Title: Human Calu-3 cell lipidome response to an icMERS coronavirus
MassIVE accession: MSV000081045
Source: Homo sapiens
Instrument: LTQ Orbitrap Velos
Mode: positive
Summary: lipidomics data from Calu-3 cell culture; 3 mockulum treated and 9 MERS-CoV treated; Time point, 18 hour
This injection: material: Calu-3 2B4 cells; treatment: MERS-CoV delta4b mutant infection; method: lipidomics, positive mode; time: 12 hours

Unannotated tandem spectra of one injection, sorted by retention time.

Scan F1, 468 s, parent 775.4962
strong (>30%): 398.242 399.245 400.248
weak (<5%): 382.208

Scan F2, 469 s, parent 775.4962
strong (>30%): 398.234 399.226 400.235

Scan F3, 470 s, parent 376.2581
strong (>30%): 293.253 302.247 358.312
medium (5-30%): 209.157 292.280
weak (<5%): 275.247 303.212 359.290

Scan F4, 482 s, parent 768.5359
strong (>30%): 376.333 393.334 750.881 751.668
medium (5-30%): 392.411 397.415 485.402 531.565 670.711 684.332

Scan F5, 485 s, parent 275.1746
strong (>30%): 219.119
medium (5-30%): 215.167 218.169 247.272 257.197
weak (<5%): 149.056 153.060 229.280 231.264 233.249

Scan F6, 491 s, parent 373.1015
strong (>30%): 355.282 356.395
medium (5-30%): 187.113 283.258 288.048 313.213 315.341 331.271 337.391 354.279

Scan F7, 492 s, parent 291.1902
strong (>30%): 209.116 273.299 274.207
medium (5-30%): 149.030 189.100 217.122 218.212 231.144 235.208 263.193

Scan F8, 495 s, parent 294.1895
strong (>30%): 209.072 210.066 275.140
medium (5-30%): 211.065 219.088 276.143 277.168
weak (<5%): 125.994 192.129 259.173

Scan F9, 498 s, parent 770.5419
strong (>30%): 376.357 377.368 394.400 689.357 726.072 752.453 753.470
medium (5-30%): 395.286 398.350 509.463

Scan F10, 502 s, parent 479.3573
strong (>30%): 376.306 377.349 378.354 421.362 461.391 462.401
medium (5-30%): 419.161 422.434 435.321 449.221

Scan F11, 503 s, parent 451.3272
strong (>30%): 376.259
medium (5-30%): 128.953 319.187 378.265
weak (<5%): 269.876 321.002 330.811 377.257 391.246 418.006

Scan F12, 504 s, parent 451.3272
strong (>30%): 376.336 378.367 433.399
medium (5-30%): 377.313 391.356 393.333 394.204 395.191 406.469 434.379

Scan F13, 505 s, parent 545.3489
strong (>30%): 170.057 376.307 485.409 527.379
medium (5-30%): 169.135 181.141 413.306 471.452 487.491 515.509

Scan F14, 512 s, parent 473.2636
strong (>30%): 374.280 391.250 455.429
medium (5-30%): 376.274 415.337 417.277 437.428 454.551 456.232 464.824

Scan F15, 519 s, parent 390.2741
strong (>30%): 293.197 306.212 307.198 316.263 372.270
medium (5-30%): 209.109 292.247 302.221 330.257 373.386

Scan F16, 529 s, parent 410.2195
strong (>30%): 156.099 254.147 327.187 336.200 376.378 392.293 393.337
medium (5-30%): 320.275 391.443 395.413

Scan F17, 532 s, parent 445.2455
strong (>30%): 429.131
medium (5-30%): 341.126 385.159 387.065 389.188 399.322 427.220 427.963 436.864
weak (<5%): 401.389

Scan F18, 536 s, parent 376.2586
strong (>30%): 293.199 302.232 358.281
medium (5-30%): 209.089 292.239 294.175 303.191 320.164 321.162 359.301

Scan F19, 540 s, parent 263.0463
strong (>30%): 141.055 217.142 245.277
medium (5-30%): 113.077 163.095 207.117 221.139 244.167
weak (<5%): 123.133 203.162

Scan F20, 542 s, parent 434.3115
strong (>30%): 376.259 416.290
medium (5-30%): 128.953 147.117 148.121 164.920 200.985 244.998 350.245 377.088

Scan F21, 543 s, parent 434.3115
strong (>30%): 376.337 416.352
medium (5-30%): 322.944 332.219 350.297 374.365 377.247 378.268 398.392 417.346

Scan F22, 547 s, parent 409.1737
strong (>30%): 391.302 392.343 394.297
medium (5-30%): 308.184 327.246 349.161 351.225 363.346 390.234 393.263

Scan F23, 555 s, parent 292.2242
strong (>30%): 274.194 275.230
medium (5-30%): 149.056 166.042 170.114 232.145 236.168 239.126 257.159 273.219

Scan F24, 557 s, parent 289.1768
strong (>30%): 106.014 271.165
medium (5-30%): 88.097 107.077 149.018 227.190 228.221 233.203 243.210 261.133

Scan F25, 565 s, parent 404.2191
strong (>30%): 292.202 376.259
medium (5-30%): 128.953 302.186 320.197 347.070
weak (<5%): 164.921 301.188 349.057 386.278

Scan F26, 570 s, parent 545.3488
strong (>30%): 323.106 449.377 471.331 485.345 494.830 511.270
medium (5-30%): 162.173 162.841 189.130 408.227

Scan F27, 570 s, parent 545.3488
strong (>30%): 413.356 446.298 469.360 471.459 485.325 487.406 527.426 528.352
medium (5-30%): 181.124 457.487

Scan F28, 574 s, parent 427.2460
strong (>30%): 410.267
medium (5-30%): 128.990 184.998 269.184 287.290 315.234 341.150 367.363 369.244 409.253

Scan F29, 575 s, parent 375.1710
strong (>30%): 319.109 375.173
medium (5-30%): 263.047
weak (<5%): 270.244

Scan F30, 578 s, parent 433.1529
strong (>30%): 279.090 321.038 377.134
medium (5-30%): 215.109 223.038 244.975 335.312 387.311 388.276 415.424

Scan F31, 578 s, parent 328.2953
strong (>30%): 205.086 206.089 250.095 310.152
medium (5-30%): 105.033 149.060 150.063 171.044 172.048 249.091

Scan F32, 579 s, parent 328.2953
strong (>30%): 205.065 206.068 310.196 311.190
medium (5-30%): 148.970 149.963 249.067 250.118 253.026 293.318

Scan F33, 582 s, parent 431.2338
strong (>30%): 98.984 319.109 375.172
medium (5-30%): 208.953 251.139 263.047
weak (<5%): 128.954 210.948 311.294 343.018

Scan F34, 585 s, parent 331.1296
strong (>30%): 174.944 231.013 275.015 313.158
medium (5-30%): 148.962 180.970 227.041 252.992 255.102 271.207

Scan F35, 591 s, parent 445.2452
strong (>30%): 428.244 429.143
medium (5-30%): 277.270 341.031 360.329 385.274 401.251 409.209 427.405 436.940

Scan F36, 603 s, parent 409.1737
strong (>30%): 391.321 392.330
medium (5-30%): 140.078 335.283 349.276 351.308 363.314 373.370 374.384 390.444

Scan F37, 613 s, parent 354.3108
strong (>30%): 103.002 175.046 336.293 337.300
medium (5-30%): 232.197 268.869 294.226 308.256 318.330
weak (<5%): 181.121

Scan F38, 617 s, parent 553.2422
strong (>30%): 493.570 495.244 535.504
medium (5-30%): 393.300 394.360 465.119 477.366 507.283 509.799 536.436

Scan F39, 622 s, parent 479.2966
strong (>30%): 392.262 461.358
medium (5-30%): 417.215 419.206 421.319 422.336 423.209 443.259 460.366 462.375

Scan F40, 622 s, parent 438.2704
strong (>30%): 309.200 375.247 393.258
medium (5-30%): 128.954 308.197 318.237 392.255
weak (<5%): 265.221 327.168 374.242

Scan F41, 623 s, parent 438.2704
strong (>30%): 393.283 421.259
medium (5-30%): 392.263 420.342
weak (<5%): 318.255 319.232 378.417 380.260 421.881 429.722

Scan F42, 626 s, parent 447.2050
strong (>30%): 353.242 391.188
medium (5-30%): 99.114 141.018 289.121 297.222 307.290 354.299 429.415 430.365

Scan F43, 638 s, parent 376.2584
strong (>30%): 293.150 302.138 358.320
medium (5-30%): 209.120 275.162 291.130 292.143 318.187 319.164 320.173

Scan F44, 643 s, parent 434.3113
strong (>30%): 350.294 376.338 378.274 416.424 417.385 425.502
medium (5-30%): 322.224 323.085 332.327 374.245

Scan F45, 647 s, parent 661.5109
strong (>30%): 522.423 643.552
medium (5-30%): 474.430 549.420
weak (<5%): 410.338 523.166 531.579 587.574 614.668 644.497

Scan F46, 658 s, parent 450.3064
strong (>30%): 392.259 394.122
medium (5-30%): 377.335 393.123 414.435 432.351 433.265
weak (<5%): 363.434 376.340 390.282

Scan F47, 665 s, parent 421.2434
strong (>30%): 376.260
medium (5-30%): 291.194 375.252
weak (<5%): 235.119 236.127 253.130 320.186 321.144 337.187

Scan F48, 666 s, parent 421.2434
strong (>30%): 319.166
medium (5-30%): 337.216 375.276 376.263
weak (<5%): 235.080 318.227 320.138 403.316

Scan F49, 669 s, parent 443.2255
strong (>30%): 443.228
medium (5-30%): 233.082 383.222 385.266 425.255
weak (<5%): 369.237 397.111 407.477 426.227 434.651

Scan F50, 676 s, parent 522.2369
strong (>30%): 449.119 505.260
medium (5-30%): 337.361 466.236 504.403
weak (<5%): 377.306 462.297 464.160 503.700 513.754

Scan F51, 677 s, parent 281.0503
strong (>30%): 245.223 263.232 264.229
medium (5-30%): 246.254 262.306
weak (<5%): 123.094 151.104 163.110 165.105 235.192

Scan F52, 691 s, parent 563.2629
strong (>30%): 424.376 507.306 545.367
medium (5-30%): 451.427 503.195 504.497 505.482 519.149 533.596 546.259

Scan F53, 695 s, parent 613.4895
strong (>30%): 318.281 356.155 357.186 595.368 596.514
medium (5-30%): 357.989 553.393 556.777 569.197 591.758

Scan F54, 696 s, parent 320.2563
strong (>30%): 301.209 302.285 303.274 320.260
medium (5-30%): 207.125 263.154 264.207 274.168 284.312 288.190

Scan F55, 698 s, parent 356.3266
strong (>30%): 128.953 149.060 150.062 219.180 318.240
medium (5-30%): 91.054 135.860 179.894 221.940 280.904

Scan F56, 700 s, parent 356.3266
strong (>30%): 338.322 339.252
medium (5-30%): 148.985 189.125 234.208 256.114 296.306 297.118 300.304 318.321

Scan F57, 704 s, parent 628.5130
strong (>30%): 516.469
medium (5-30%): 140.078 474.478 489.441 515.504 517.479
weak (<5%): 377.381 403.332 556.663 611.548

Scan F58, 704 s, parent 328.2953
strong (>30%): 292.225
medium (5-30%): 98.984 105.034 128.954 226.887 310.311 311.237
weak (<5%): 150.154 308.117 324.660

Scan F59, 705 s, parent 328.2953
strong (>30%): 292.258 310.231 311.281
medium (5-30%): 207.192 208.133 252.930 268.183 269.798 283.183 293.221

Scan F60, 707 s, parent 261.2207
strong (>30%): 243.199
medium (5-30%): 135.034 147.072 149.064 161.036 163.083 173.103 177.091 187.110 233.142
